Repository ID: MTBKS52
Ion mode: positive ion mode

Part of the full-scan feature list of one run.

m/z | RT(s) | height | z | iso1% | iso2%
505.251 | 887 | 1.5e1 | - | - | -
484.499 | 887 | 8.9e0 | - | - | -
579.564 | 887 | 5.1e0 | - | - | -
188.979 | 887 | 7.1e0 | - | - | -
102.508 | 887 | 4.3e0 | - | - | -
101.509 | 888 | 1.4e1 | - | - | -
313.901 | 888 | 1.2e1 | - | - | -
580.585 | 888 | 1.1e1 | - | - | -
647.635 | 888 | 6.1e0 | - | - | -
525.519 | 888 | 5.9e0 | - | - | -
183.967 | 888 | 9.1e0 | - | - | -
195.998 | 889 | 6.1e0 | - | - | -
617.573 | 889 | 3.0e0 | - | - | -
142.993 | 889 | 2.6e1 | - | - | -
638.300 | 889 | 8.1e0 | - | - | -
102.128 | 890 | 1.4e1 | - | - | -
518.471 | 890 | 1.1e1 | - | - | -
651.642 | 890 | 4.1e0 | - | - | -
128.952 | 890 | 8.1e0 | - | - | -
111.686 | 890 | 3.0e0 | - | - | -
286.909 | 891 | 3.0e1 | - | - | -
533.483 | 891 | 7.1e0 | - | - | -
141.962 | 891 | 3.5e1 | - | - | -
258.896 | 891 | 9.4e0 | - | - | -
113.968 | 892 | 2.1e1 | - | - | -
138.975 | 893 | 1.5e1 | - | - | -
183.977 | 893 | 1.3e1 | - | - | -
584.618 | 893 | 6.1e0 | - | - | -
671.624 | 893 | 3.0e0 | - | - | -
114.018 | 893 | 1.6e1 | - | - | -
560.514 | 893 | 1.3e1 | - | - | -
633.613 | 893 | 6.1e0 | - | - | -
927.244 | 893 | 5.1e0 | - | - | -
246.886 | 894 | 1.3e1 | - | - | -
146.988 | 894 | 1.2e1 | - | - | -
574.534 | 894 | 9.1e0 | - | - | -
105.957 | 894 | 7.1e0 | - | - | -
125.974 | 894 | 7.1e0 | - | - | -
117.961 | 894 | 1.7e1 | - | - | -
147.946 | 894 | 1.4e1 | - | - | -
103.962 | 894 | 8.1e0 | - | - | -
182.194 | 894 | 8.1e0 | - | - | -
128.958 | 894 | 5.1e0 | - | - | -
144.990 | 895 | 3.1e1 | - | - | -
596.629 | 895 | 1.2e1 | - | - | -
608.626 | 896 | 1.8e1 | - | - | -
538.534 | 896 | 1.4e1 | - | - | -
100.964 | 896 | 9.1e0 | - | - | -
454.444 | 896 | 8.1e0 | - | - | -
535.500 | 896 | 6.6e0 | - | - | -
142.989 | 896 | 3.1e1 | - | - | -
536.535 | 896 | 2.0e1 | - | - | -
510.509 | 896 | 1.6e1 | - | - | -
288.900 | 896 | 7.1e0 | - | - | -
465.267 | 897 | 2.3e1 | - | - | -
246.882 | 897 | 1.2e1 | - | - | -
313.283 | 898 | 2.1e1 | - | - | -
596.610 | 898 | 1.5e1 | - | - | -
610.624 | 898 | 1.2e1 | - | - | -
550.533 | 898 | 1.4e1 | - | - | -
546.507 | 898 | 1.1e1 | - | - | -
715.185 | 898 | 9.1e0 | - | - | -
130.970 | 898 | 6.1e0 | - | - | -
101.973 | 899 | 9.1e0 | - | - | -
521.500 | 899 | 7.1e0 | - | - | -
313.916 | 900 | 2.9e1 | - | - | -
540.553 | 900 | 1.7e1 | - | - | -
552.543 | 900 | 1.4e1 | - | - | -
124.963 | 900 | 1.0e1 | - | - | -
536.516 | 900 | 1.7e1 | - | - | -
138.977 | 901 | 2.6e1 | - | - | -
637.314 | 901 | 1.0e1 | - | - | -
624.647 | 901 | 1.0e1 | - | - | -
117.966 | 901 | 2.6e1 | - | - | -
158.976 | 902 | 2.5e1 | - | - | -
313.910 | 902 | 2.3e1 | - | - | -
156.996 | 902 | 2.2e1 | - | - | -
620.609 | 902 | 1.7e1 | - | - | -
100.963 | 902 | 1.7e1 | - | - | -
512.508 | 902 | 1.4e1 | - | - | -
102.508 | 902 | 1.3e1 | - | - | -
140.470 | 902 | 5.1e0 | - | - | -
354.939 | 902 | 1.4e1 | - | - | -
554.581 | 902 | 1.2e1 | - | - | -
314.917 | 903 | 1.2e1 | - | - | -
580.568 | 903 | 1.2e1 | - | - | -
110.520 | 903 | 9.1e0 | - | - | -
102.088 | 903 | 6.1e0 | - | - | -
286.914 | 903 | 3.5e1 | - | - | -
535.510 | 903 | 1.3e1 | - | - | -
108.521 | 903 | 5.1e0 | - | - | -
534.505 | 904 | 1.8e1 | - | - | -
494.832 | 904 | 1.8e1 | - | - | -
302.908 | 904 | 1.5e1 | - | - | -
648.643 | 904 | 1.1e1 | - | - | -
111.786 | 904 | 1.1e1 | - | - | -
538.542 | 904 | 1.8e1 | - | - | -
511.519 | 904 | 1.0e1 | - | - | -
618.608 | 905 | 1.9e1 | - | - | -
496.495 | 905 | 1.8e1 | - | - | -
113.516 | 905 | 1.5e1 | - | - | -
102.132 | 905 | 1.3e1 | - | - | -
101.961 | 905 | 1.1e1 | - | - | -
136.032 | 905 | 7.1e0 | - | - | -
224.988 | 905 | 2.3e1 | - | - | -
520.494 | 905 | 1.8e1 | - | - | -
153.963 | 905 | 1.6e1 | - | - | -
588.551 | 905 | 1.1e1 | - | - | -
240.890 | 905 | 8.1e0 | - | - | -
103.960 | 906 | 1.4e1 | - | - | -
110.524 | 906 | 1.1e1 | - | - | -
272.892 | 906 | 1.0e1 | - | - | -
126.964 | 906 | 7.1e0 | - | - | -
114.017 | 906 | 2.8e1 | - | - | -
163.993 | 906 | 1.0e1 | - | - | -
161.979 | 906 | 9.1e0 | - | - | -
536.527 | 907 | 1.9e1 | - | - | -
178.995 | 907 | 1.8e1 | - | - | -
207.023 | 907 | 1.4e1 | - | - | -
111.873 | 907 | 7.1e0 | - | - | -
116.971 | 907 | 6.6e0 | - | - | -
114.518 | 907 | 4.1e0 | - | - | -
541.206 | 907 | 1.7e1 | - | - | -
207.016 | 907 | 1.3e1 | - | - | -
616.576 | 907 | 1.1e1 | - | - | -
522.502 | 908 | 2.5e1 | - | - | -
512.526 | 908 | 1.2e1 | - | - | -
125.971 | 908 | 1.1e1 | - | - | -
493.447 | 908 | 1.1e1 | - | - | -
131.535 | 908 | 7.1e0 | - | - | -
506.472 | 909 | 1.1e1 | - | - | -
470.458 | 909 | 1.0e1 | - | - | -
286.908 | 909 | 2.9e1 | - | - | -
630.598 | 909 | 1.3e1 | - | - | -
661.622 | 909 | 1.0e1 | - | - | -
172.982 | 909 | 7.1e0 | - | - | -
578.580 | 910 | 2.8e1 | - | - | -
576.558 | 910 | 2.7e1 | - | - | -
540.539 | 910 | 1.8e1 | - | - | -
183.963 | 910 | 2.4e1 | - | - | -
247.879 | 910 | 1.4e1 | - | - | -
128.954 | 910 | 1.2e1 | - | - | -
497.500 | 910 | 1.1e1 | - | - | -
187.981 | 911 | 8.1e0 | - | - | -
391.293 | 911 | 4.6e0 | - | - | -
100.959 | 911 | 2.1e1 | - | - | -
593.608 | 911 | 1.2e1 | - | - | -
558.522 | 911 | 1.1e1 | - | - | -
140.471 | 911 | 8.1e0 | - | - | -
111.456 | 911 | 6.1e0 | - | - | -
524.519 | 912 | 2.5e1 | - | - | -
354.934 | 912 | 1.1e1 | - | - | -
299.896 | 912 | 1.0e1 | - | - | -
539.211 | 912 | 9.1e0 | - | - | -
113.519 | 912 | 2.0e1 | - | - | -
546.510 | 912 | 2.0e1 | - | - | -
112.969 | 912 | 1.4e1 | - | - | -
111.123 | 912 | 6.1e0 | - | - | -
508.482 | 913 | 2.4e1 | - | - | -
580.572 | 913 | 1.7e1 | - | - | -
650.644 | 913 | 1.6e1 | - | - | -
240.885 | 913 | 1.1e1 | - | - | -
422.371 | 913 | 8.0e0 | - | - | -
110.859 | 913 | 4.4e0 | - | - | -
158.970 | 913 | 2.6e1 | - | - | -
117.964 | 913 | 2.6e1 | - | - | -
313.908 | 913 | 2.5e1 | - | - | -
604.589 | 913 | 1.9e1 | - | - | -
147.965 | 913 | 1.0e1 | - | - | -
534.508 | 914 | 2.1e1 | - | - | -
188.989 | 914 | 1.0e1 | - | - | -
338.345 | 914 | 2.4e1 | - | - | -
207.024 | 914 | 1.4e1 | - | - | -
358.833 | 914 | 1.2e1 | - | - | -
522.518 | 915 | 2.4e1 | - | - | -
496.489 | 915 | 1.8e1 | - | - | -
300.902 | 915 | 1.5e1 | - | - | -
494.467 | 915 | 1.5e1 | - | - | -
582.597 | 915 | 1.5e1 | - | - | -
564.551 | 915 | 2.7e1 | - | - | -
494.816 | 915 | 2.5e1 | - | - | -
624.644 | 915 | 2.4e1 | - | - | -
578.568 | 915 | 2.2e1 | - | - | -
149.028 | 915 | 1.5e1 | - | - | -
285.908 | 915 | 1.5e1 | - | - | -
427.302 | 915 | 1.1e1 | - | - | -
286.905 | 916 | 2.9e1 | - | - | -
560.524 | 916 | 1.7e1 | - | - | -
470.467 | 916 | 1.0e1 | - | - | -
688.680 | 916 | 8.1e0 | - | - | -
536.521 | 916 | 2.9e1 | - | - | -
538.531 | 916 | 2.9e1 | - | - | -
224.992 | 916 | 2.1e1 | - | - | -
103.959 | 916 | 2.0e1 | - | - | -
112.086 | 916 | 1.3e1 | - | - | -
454.798 | 916 | 1.3e1 | - | - | -
558.508 | 916 | 1.0e1 | - | - | -
571.493 | 916 | 7.1e0 | - | - | -
526.544 | 917 | 2.4e1 | - | - | -
454.442 | 917 | 8.1e0 | - | - | -
137.968 | 917 | 2.4e1 | - | - | -
183.970 | 917 | 2.0e1 | - | - | -
512.521 | 917 | 1.7e1 | - | - | -
511.506 | 918 | 1.5e1 | - | - | -
109.523 | 918 | 1.3e1 | - | - | -
524.522 | 918 | 2.7e1 | - | - | -
562.540 | 918 | 2.2e1 | - | - | -
576.566 | 918 | 2.1e1 | - | - | -
111.280 | 918 | 1.7e1 | - | - | -
110.522 | 918 | 1.2e1 | - | - | -
686.656 | 918 | 1.0e1 | - | - | -
530.485 | 918 | 1.0e1 | - | - | -
572.510 | 918 | 7.4e0 | - | - | -
656.627 | 918 | 7.1e0 | - | - | -
282.278 | 918 | 6.1e0 | - | - | -
580.591 | 919 | 2.2e1 | - | - | -
568.587 | 919 | 2.2e1 | - | - | -
548.530 | 919 | 1.9e1 | - | - | -
246.891 | 919 | 1.1e1 | - | - | -
540.549 | 919 | 2.4e1 | - | - | -
156.991 | 919 | 1.8e1 | - | - | -
565.577 | 919 | 1.4e1 | - | - | -
304.903 | 919 | 1.2e1 | - | - | -
539.542 | 920 | 1.1e1 | - | - | -
427.314 | 920 | 9.9e0 | - | - | -
550.532 | 920 | 3.0e1 | - | - | -
534.506 | 920 | 2.3e1 | - | - | -
100.958 | 920 | 2.0e1 | - | - | -
102.509 | 920 | 1.5e1 | - | - | -
207.021 | 920 | 1.3e1 | - | - | -
128.959 | 920 | 8.1e0 | - | - | -
114.519 | 920 | 6.1e0 | - | - | -
244.889 | 921 | 2.3e1 | - | - | -
224.999 | 921 | 1.7e1 | - | - | -
142.995 | 921 | 3.1e1 | - | - | -
564.551 | 921 | 2.8e1 | - | - | -
566.568 | 921 | 2.5e1 | - | - | -
606.611 | 921 | 2.3e1 | - | - | -
185.991 | 921 | 1.8e1 | - | - | -
125.970 | 921 | 1.3e1 | - | - | -
630.605 | 921 | 1.2e1 | - | - | -
111.584 | 921 | 7.1e0 | - | - | -
453.785 | 922 | 3.3e1 | - | - | -
256.919 | 922 | 2.8e1 | - | - | -
592.593 | 922 | 2.6e1 | - | - | -
532.494 | 922 | 2.2e1 | - | - | -
678.712 | 922 | 9.1e0 | - | - | -
241.889 | 922 | 3.2e1 | - | - | -
102.131 | 922 | 2.0e1 | - | - | -
630.596 | 922 | 1.6e1 | - | - | -
521.487 | 922 | 1.4e1 | - | - | -
178.990 | 922 | 1.4e1 | - | - | -
282.914 | 922 | 1.2e1 | - | - | -
125.977 | 922 | 1.1e1 | - | - | -
313.915 | 923 | 2.1e1 | - | - | -
506.473 | 923 | 1.2e1 | - | - | -
659.633 | 923 | 1.2e1 | - | - | -
639.701 | 923 | 1.0e1 | - | - | -
494.817 | 923 | 2.9e1 | - | - | -
576.556 | 923 | 2.8e1 | - | - | -
522.506 | 923 | 2.7e1 | - | - | -
510.508 | 923 | 2.5e1 | - | - | -
617.598 | 923 | 7.1e0 | - | - | -
356.846 | 923 | 7.0e0 | - | - | -
187.985 | 923 | 6.1e0 | - | - | -
111.410 | 923 | 5.1e0 | - | - | -
498.518 | 924 | 1.4e1 | - | - | -
514.537 | 924 | 1.2e1 | - | - | -
356.807 | 924 | 7.6e0 | - | - | -
549.519 | 925 | 1.1e1 | - | - | -
109.520 | 925 | 1.0e1 | - | - | -
147.955 | 925 | 8.1e0 | - | - | -
169.984 | 925 | 4.1e0 | - | - | -
582.608 | 925 | 2.3e1 | - | - | -
618.596 | 925 | 2.0e1 | - | - | -
621.631 | 925 | 1.8e1 | - | - | -
672.645 | 925 | 1.5e1 | - | - | -
272.897 | 925 | 1.0e1 | - | - | -
663.478 | 925 | 9.1e0 | - | - | -
146.987 | 926 | 3.0e1 | - | - | -
548.534 | 926 | 2.5e1 | - | - | -
137.971 | 926 | 2.0e1 | - | - | -
608.611 | 926 | 2.0e1 | - | - | -
102.504 | 926 | 9.1e0 | - | - | -
566.575 | 926 | 2.7e1 | - | - | -
592.603 | 926 | 2.5e1 | - | - | -
354.940 | 926 | 1.2e1 | - | - | -
554.565 | 927 | 3.0e1 | - | - | -
494.810 | 927 | 2.8e1 | - | - | -
520.489 | 927 | 2.2e1 | - | - | -
498.506 | 927 | 1.9e1 | - | - | -
575.555 | 927 | 1.4e1 | - | - | -
686.683 | 927 | 8.1e0 | - | - | -
578.565 | 928 | 3.4e1 | - | - | -
594.607 | 928 | 3.2e1 | - | - | -
273.169 | 928 | 9.1e0 | - | - | -
636.659 | 928 | 2.4e1 | - | - | -
634.629 | 928 | 2.4e1 | - | - | -
124.968 | 928 | 1.2e1 | - | - | -
522.505 | 929 | 2.4e1 | - | - | -
207.025 | 929 | 1.3e1 | - | - | -
101.968 | 929 | 1.2e1 | - | - | -
550.547 | 930 | 3.1e1 | - | - | -
662.659 | 930 | 2.1e1 | - | - | -
563.545 | 930 | 1.8e1 | - | - | -
639.676 | 930 | 1.1e1 | - | - | -
478.441 | 930 | 8.3e0 | - | - | -
671.639 | 930 | 6.1e0 | - | - | -
524.523 | 930 | 3.0e1 | - | - | -
592.583 | 930 | 2.6e1 | - | - | -
484.491 | 930 | 2.4e1 | - | - | -
508.491 | 930 | 2.2e1 | - | - | -
100.962 | 931 | 2.1e1 | - | - | -
549.505 | 931 | 1.6e1 | - | - | -
660.645 | 931 | 1.4e1 | - | - | -
674.676 | 931 | 1.2e1 | - | - | -
112.644 | 931 | 9.1e0 | - | - | -
389.821 | 931 | 7.1e0 | - | - | -
138.980 | 931 | 3.3e1 | - | - | -
552.564 | 931 | 3.2e1 | - | - | -
590.583 | 931 | 2.4e1 | - | - | -
715.203 | 931 | 2.0e1 | - | - | -
100.957 | 931 | 1.5e1 | - | - | -
607.592 | 931 | 1.4e1 | - | - | -
112.086 | 931 | 8.1e0 | - | - | -
124.963 | 931 | 8.1e0 | - | - | -
664.505 | 931 | 8.1e0 | - | - | -
616.578 | 932 | 1.8e1 | - | - | -
555.567 | 932 | 1.1e1 | - | - | -
532.492 | 932 | 1.0e1 | - | - | -
468.461 | 932 | 7.5e0 | - | - | -
494.471 | 933 | 1.5e1 | - | - | -
614.568 | 933 | 1.4e1 | - | - | -
553.551 | 933 | 1.4e1 | - | - | -
147.953 | 933 | 1.2e1 | - | - | -
453.790 | 933 | 3.4e1 | - | - | -
534.515 | 933 | 2.5e1 | - | - | -
636.627 | 933 | 2.2e1 | - | - | -
574.548 | 933 | 1.9e1 | - | - | -
178.994 | 933 | 1.5e1 | - | - | -
706.582 | 933 | 9.1e0 | - | - | -
538.540 | 934 | 3.5e1 | - | - | -
576.547 | 934 | 2.8e1 | - | - | -
588.549 | 934 | 2.3e1 | - | - | -
494.483 | 934 | 2.2e1 | - | - | -
105.953 | 934 | 1.2e1 | - | - | -
254.908 | 934 | 6.1e0 | - | - | -
618.608 | 934 | 2.8e1 | - | - | -
522.511 | 934 | 2.4e1 | - | - | -
549.518 | 934 | 1.8e1 | - | - | -
628.596 | 934 | 1.5e1 | - | - | -
102.509 | 934 | 1.2e1 | - | - | -
928.278 | 934 | 1.1e1 | - | - | -
140.965 | 935 | 2.4e1 | - | - | -
595.591 | 935 | 1.5e1 | - | - | -
137.970 | 935 | 1.4e1 | - | - | -
302.899 | 935 | 1.4e1 | - | - | -
399.312 | 935 | 1.1e1 | - | - | -
113.520 | 935 | 1.0e1 | - | - | -
146.983 | 935 | 3.0e1 | - | - | -
540.551 | 935 | 3.0e1 | - | - | -
183.968 | 935 | 1.7e1 | - | - | -
537.533 | 935 | 1.6e1 | - | - | -
156.993 | 935 | 1.6e1 | - | - | -
451.791 | 935 | 1.1e1 | - | - | -
101.010 | 936 | 3.1e1 | - | - | -
182.192 | 936 | 1.3e1 | - | - | -
111.859 | 936 | 5.1e0 | - | - | -
578.566 | 936 | 3.4e1 | - | - | -
165.993 | 936 | 3.3e1 | - | - | -
526.533 | 936 | 2.4e1 | - | - | -
634.632 | 936 | 2.3e1 | - | - | -
110.521 | 936 | 9.1e0 | - | - | -
430.431 | 936 | 4.1e0 | - | - | -
113.969 | 937 | 3.2e1 | - | - | -
241.885 | 937 | 2.7e1 | - | - | -
102.127 | 937 | 2.1e1 | - | - | -
512.533 | 937 | 2.0e1 | - | - | -
100.961 | 937 | 1.8e1 | - | - | -
593.586 | 937 | 1.4e1 | - | - | -
584.605 | 937 | 1.3e1 | - | - | -
612.527 | 937 | 9.1e0 | - | - | -
453.800 | 937 | 3.1e1 | - | - | -
114.018 | 937 | 2.5e1 | - | - | -
103.959 | 937 | 1.7e1 | - | - | -
101.971 | 937 | 9.1e0 | - | - | -
245.882 | 938 | 3.3e1 | - | - | -
620.620 | 938 | 2.5e1 | - | - | -
588.571 | 938 | 2.3e1 | - | - | -
595.617 | 938 | 1.3e1 | - | - | -
240.894 | 938 | 1.0e1 | - | - | -
303.896 | 938 | 9.1e0 | - | - | -
562.541 | 938 | 3.4e1 | - | - | -
604.587 | 938 | 2.6e1 | - | - | -
622.637 | 938 | 2.4e1 | - | - | -
591.583 | 938 | 1.7e1 | - | - | -
167.990 | 938 | 1.5e1 | - | - | -
490.445 | 938 | 6.8e0 | - | - | -
592.594 | 939 | 3.2e1 | - | - | -
606.616 | 939 | 3.2e1 | - | - | -
